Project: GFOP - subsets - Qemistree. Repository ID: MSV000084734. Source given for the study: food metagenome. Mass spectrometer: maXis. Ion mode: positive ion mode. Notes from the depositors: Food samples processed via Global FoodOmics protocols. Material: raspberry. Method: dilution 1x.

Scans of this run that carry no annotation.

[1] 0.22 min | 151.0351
m/z	intensity
86.994	999
105.003	685
128.019	420
123.015	328
110.010	309
96.989	268
146.030	193
87.995	170
100.023	168
68.984	165

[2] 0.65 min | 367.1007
m/z	intensity
367.101	999
203.053	103
207.023	83
185.040	60
201.049	29

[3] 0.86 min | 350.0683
m/z	intensity
203.021	999
157.027	506
139.003	451
156.999	405
143.010	354
191.023	350
148.020	348
189.007	334
134.004	322
166.004	320

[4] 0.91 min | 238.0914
m/z	intensity
139.003	999
111.007	615
157.049	300
129.020	259
120.006	120
157.014	107
115.039	86
185.045	84
133.046	76
68.998	69

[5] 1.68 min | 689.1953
m/z	intensity
466.124	999
243.051	272
457.120	178
448.115	148
467.129	128
385.100	105
396.102	94
105.035	92
252.058	90
467.097	83

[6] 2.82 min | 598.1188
m/z	intensity
449.085	999
431.074	411
297.036	328
311.055	289
289.072	240
313.069	230
139.041	180
301.073	179
127.036	176
257.044	167

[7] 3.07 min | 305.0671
m/z	intensity
137.024	999
201.092	156
139.039	121
203.035	69
138.026	60
137.058	53
288.120	37

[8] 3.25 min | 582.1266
m/z	intensity
433.091	999
271.060	895
287.055	462
295.057	431
147.044	422
273.077	384
409.090	320
231.060	310
431.077	294
449.078	278

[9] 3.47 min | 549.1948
m/z	intensity
549.196	999
147.045	336
203.054	282
273.079	218
189.053	213
287.057	174
139.038	126
231.063	110
275.054	92
107.049	80

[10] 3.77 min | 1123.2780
m/z	intensity
273.076	999
561.139	612
231.064	586
409.091	526
391.079	387
421.090	347
545.148	305
425.086	291
289.070	285
562.143	249

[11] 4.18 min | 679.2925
m/z	intensity
522.225	999
204.065	272
523.227	263
337.119	166
490.200	150
357.148	121
373.138	108
369.142	98
355.131	88
166.084	66

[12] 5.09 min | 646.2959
m/z	intensity
487.343	999
490.195	673
337.119	492
613.271	417
491.207	340
450.203	308
448.185	261
492.213	246
204.066	242
325.118	230

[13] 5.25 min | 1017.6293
m/z	intensity
437.303	999
455.317	920
481.295	591
453.301	497
391.303	409
435.291	408
456.323	308
409.309	291
201.166	288
187.147	277

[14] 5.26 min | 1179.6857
m/z	intensity
455.315	999
437.306	992
481.296	709
453.300	563
391.299	359
435.291	354
438.310	304
409.308	296
471.310	283
499.309	280

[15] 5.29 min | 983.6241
m/z	intensity
437.306	999
455.319	425
438.308	398
419.292	360
439.320	328
391.299	316
201.163	242
465.301	237
203.180	209
456.320	187

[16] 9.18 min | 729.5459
m/z	intensity
603.534	999
604.539	482
184.073	339
601.521	269
600.502	194
339.290	148
265.252	147
183.041	131
605.544	115
726.503	89

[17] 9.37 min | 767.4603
m/z	intensity
767.459	999
597.490	227
638.610	167
325.212	140
639.616	140
487.221	110
765.458	107
598.492	99
195.004	82
467.257	78

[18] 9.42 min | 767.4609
m/z	intensity
767.458	999
597.489	227
638.608	104
489.238	89
487.218	84
325.212	70
184.069	68
465.237	66
598.492	54
323.195	53

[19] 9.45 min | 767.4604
m/z	intensity
767.461	999
597.490	247
638.609	135
465.239	111
487.224	103
323.197	95
489.243	81
598.495	69
467.251	68
282.279	54

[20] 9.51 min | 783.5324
m/z	intensity
184.073	999
597.489	863
598.493	347
599.499	169
337.275	50
183.041	49
185.075	44
263.239	30

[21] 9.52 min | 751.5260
m/z	intensity
148.998	999
751.531	605
625.522	457
748.493	290
184.073	265
749.508	253
748.578	247
603.534	212
622.482	208
626.521	204

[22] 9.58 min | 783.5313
m/z	intensity
184.074	999
597.488	476
598.493	240
599.499	59
185.077	48
337.274	33

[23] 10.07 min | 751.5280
m/z	intensity
148.997	999
751.526	923
184.074	565
625.516	530
603.534	282
749.507	240
748.495	215
577.517	190
469.269	160
623.502	155

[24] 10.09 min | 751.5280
m/z	intensity
148.998	999
751.525	700
625.520	484
184.073	464
603.537	317
749.505	299
748.490	236
626.524	221
623.492	187
577.519	173

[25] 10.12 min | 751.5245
m/z	intensity
148.997	999
751.530	692
625.517	433
749.510	286
184.073	260
603.535	242
623.500	210
748.491	183
626.521	174
469.270	143

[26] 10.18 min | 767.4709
m/z	intensity
767.460	999
597.488	596
195.002	557
598.493	282
578.522	168
573.487	116
487.223	105
577.514	105
170.980	88
599.496	85

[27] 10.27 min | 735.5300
m/z	intensity
549.489	999
550.491	415
597.489	298
733.551	97
183.041	88
551.499	70
313.276	61
598.491	57
239.237	55
95.088	46

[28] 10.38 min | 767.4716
m/z	intensity
767.462	999
195.002	758
597.487	403
598.491	158
578.531	134
323.198	107
573.491	95
577.522	84
574.493	80
183.039	72

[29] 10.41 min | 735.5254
m/z	intensity
549.489	999
550.489	398
597.486	186
551.497	85
313.277	64
239.237	50
311.257	44
183.042	41
135.117	35
598.456	34

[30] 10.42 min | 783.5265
m/z	intensity
597.487	999
184.073	968
598.491	359
599.493	126
601.521	110
183.040	58
575.497	55
600.497	53
135.117	52
185.078	46

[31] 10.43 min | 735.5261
m/z	intensity
549.489	999
550.493	384
597.486	227
551.496	116
313.275	54
237.224	50
183.040	48
184.076	45
549.412	43
311.260	42

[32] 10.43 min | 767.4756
m/z	intensity
195.003	999
597.490	688
598.489	414
578.519	314
573.490	247
577.515	173
465.238	169
325.210	163
467.257	163
574.500	156

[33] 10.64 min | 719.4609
m/z	intensity
597.487	999
148.998	842
719.459	660
575.502	639
598.489	224
549.486	216
576.510	199
577.520	184
595.467	108
183.042	91

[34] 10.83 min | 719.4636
m/z	intensity
148.997	999
575.503	620
597.484	584
719.460	501
576.503	216
595.471	215
717.443	209
573.489	142
577.517	135
549.487	132

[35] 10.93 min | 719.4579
m/z	intensity
148.998	999
597.487	498
575.504	441
719.461	422
595.466	338
717.447	211
573.488	209
576.510	176
574.492	130
549.486	130

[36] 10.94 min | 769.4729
m/z	intensity
769.477	999
767.459	260
599.504	201
489.237	162
325.211	151
467.254	100
195.003	99
170.981	91
600.508	83
601.518	69

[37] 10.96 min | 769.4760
m/z	intensity
769.478	999
767.456	198
599.503	196
325.210	152
489.239	116
467.255	102
170.980	77
600.509	77
491.252	48
597.487	46

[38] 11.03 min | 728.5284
m/z	intensity
599.505	999
600.509	455
601.517	267
148.998	224
725.507	177
603.532	130
263.236	126
337.275	113
726.512	96
602.517	91

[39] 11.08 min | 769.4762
m/z	intensity
769.476	999
599.503	195
489.237	111
325.211	96
467.254	77
600.508	60
767.459	50
170.980	45
601.518	36
490.241	32

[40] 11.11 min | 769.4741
m/z	intensity
769.476	999
599.504	184
325.212	130
489.237	119
467.251	92
600.508	68
767.462	54
170.977	44
601.515	38
490.240	30

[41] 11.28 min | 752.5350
m/z	intensity
148.997	999
749.504	530
623.496	435
625.518	262
750.511	197
601.518	164
624.502	146
603.536	139
752.530	114
626.519	110

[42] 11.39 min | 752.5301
m/z	intensity
148.997	999
749.507	499
623.497	326
625.514	294
750.516	193
752.527	165
603.533	159
624.500	145
601.518	135
469.267	104

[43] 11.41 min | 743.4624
m/z	intensity
743.459	999
148.997	913
621.485	786
599.503	572
622.488	224
600.505	151
465.236	145
467.253	145
301.212	115
487.218	94

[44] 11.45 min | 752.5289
m/z	intensity
148.998	999
749.508	492
625.516	366
623.497	340
752.532	191
750.510	185
601.517	179
603.534	176
624.503	136
469.269	134

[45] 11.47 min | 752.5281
m/z	intensity
148.997	999
749.505	516
625.515	334
623.498	309
750.511	258
752.528	208
603.534	160
601.519	147
626.520	121
469.270	118

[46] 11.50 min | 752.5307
m/z	intensity
148.997	999
749.504	444
625.515	393
623.498	295
603.538	217
750.509	206
752.532	189
626.521	163
624.506	158
601.517	127

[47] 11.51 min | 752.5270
m/z	intensity
148.997	999
749.502	309
625.518	277
623.495	264
750.509	161
603.539	136
752.528	124
601.514	117
624.503	102
626.512	95

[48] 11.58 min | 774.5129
m/z	intensity
771.487	999
772.494	523
774.510	486
770.474	199
327.229	162
491.252	161
469.265	131
170.979	108
325.213	69
600.513	66

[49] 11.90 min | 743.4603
m/z	intensity
743.459	999
148.998	294
621.487	262
599.505	167
465.236	146
487.223	101
622.488	69
301.209	63
467.254	59
323.195	52

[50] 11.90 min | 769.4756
m/z	intensity
769.475	999
325.211	115
467.251	76
489.237	71
170.979	54
767.459	41
327.229	33
491.248	31
490.241	29
599.508	29

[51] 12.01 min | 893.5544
m/z	intensity
539.241	999
893.554	428
540.245	404
615.258	322
616.260	150
583.232	51
541.249	49
614.250	46

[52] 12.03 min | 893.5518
m/z	intensity
539.244	999
540.246	371
893.555	359
615.259	270
616.263	102
541.247	98
583.231	47

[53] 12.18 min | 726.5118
m/z	intensity
148.997	999
723.491	493
599.500	356
597.481	341
724.499	249
577.515	224
575.501	183
726.509	157
600.509	157
576.507	117

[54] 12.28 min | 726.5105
m/z	intensity
148.997	999
599.502	472
723.487	440
597.483	304
724.492	197
577.521	170
598.491	162
726.518	158
575.498	142
600.505	138

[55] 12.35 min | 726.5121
m/z	intensity
148.997	999
723.491	582
599.501	374
597.484	371
575.503	235
724.495	226
600.506	188
724.812	185
577.518	180
726.509	162

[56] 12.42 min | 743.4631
m/z	intensity
743.460	999
148.997	253
621.483	209
599.505	145
465.238	143
487.219	112
301.211	79
622.486	76
443.253	60
466.240	48

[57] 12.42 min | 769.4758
m/z	intensity
769.477	999
489.235	130
767.468	89
325.213	87
599.504	61
467.253	57
327.227	55
469.274	38
491.255	37
323.199	37

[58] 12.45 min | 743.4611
m/z	intensity
743.461	999
148.997	272
621.486	247
465.239	162
599.501	115
487.224	80
301.210	66
170.980	62
323.194	55
622.496	54

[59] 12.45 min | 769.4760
m/z	intensity
769.477	999
489.233	149
467.256	110
325.210	70
767.462	57
491.250	53
170.979	45
327.224	39
469.271	38
487.221	34

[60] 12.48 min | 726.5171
m/z	intensity
148.998	999
723.486	402
597.483	363
599.501	327
577.522	272
726.511	218
575.499	186
724.493	186
600.505	167
598.488	156

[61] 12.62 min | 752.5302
m/z	intensity
148.997	999
625.515	388
749.504	307
752.521	268
623.495	199
750.508	181
603.536	175
469.267	129
626.522	127
624.499	93

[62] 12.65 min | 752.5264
m/z	intensity
148.997	999
749.501	499
625.515	492
752.527	248
623.495	209
626.518	201
603.528	180
750.509	173
469.264	146
601.509	123

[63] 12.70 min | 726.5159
m/z	intensity
148.998	999
723.493	360
597.482	317
599.500	250
724.490	244
577.521	228
575.502	197
726.507	167
598.487	130
600.505	97

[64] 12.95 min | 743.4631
m/z	intensity
743.459	999
148.997	289
621.483	228
599.502	123
301.211	103
465.236	103
622.491	83
617.456	79
467.254	74
618.460	61

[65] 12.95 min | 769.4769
m/z	intensity
769.475	999
766.454	148
325.213	140
467.251	100
323.195	96
767.437	86
489.229	73
170.979	57
491.248	56
469.274	52

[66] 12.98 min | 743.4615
m/z	intensity
743.460	999
148.997	356
621.485	240
465.235	117
617.450	95
487.219	90
599.505	87
467.257	78
618.450	70
301.212	59

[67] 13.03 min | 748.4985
m/z	intensity
148.997	999
621.486	472
745.474	422
748.498	364
622.488	201
746.476	152
599.503	145
603.531	120
625.518	113
623.496	105

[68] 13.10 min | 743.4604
m/z	intensity
743.460	999
148.997	419
621.484	174
599.506	136
465.234	136
617.451	135
487.221	111
301.213	106
600.505	93
323.195	66
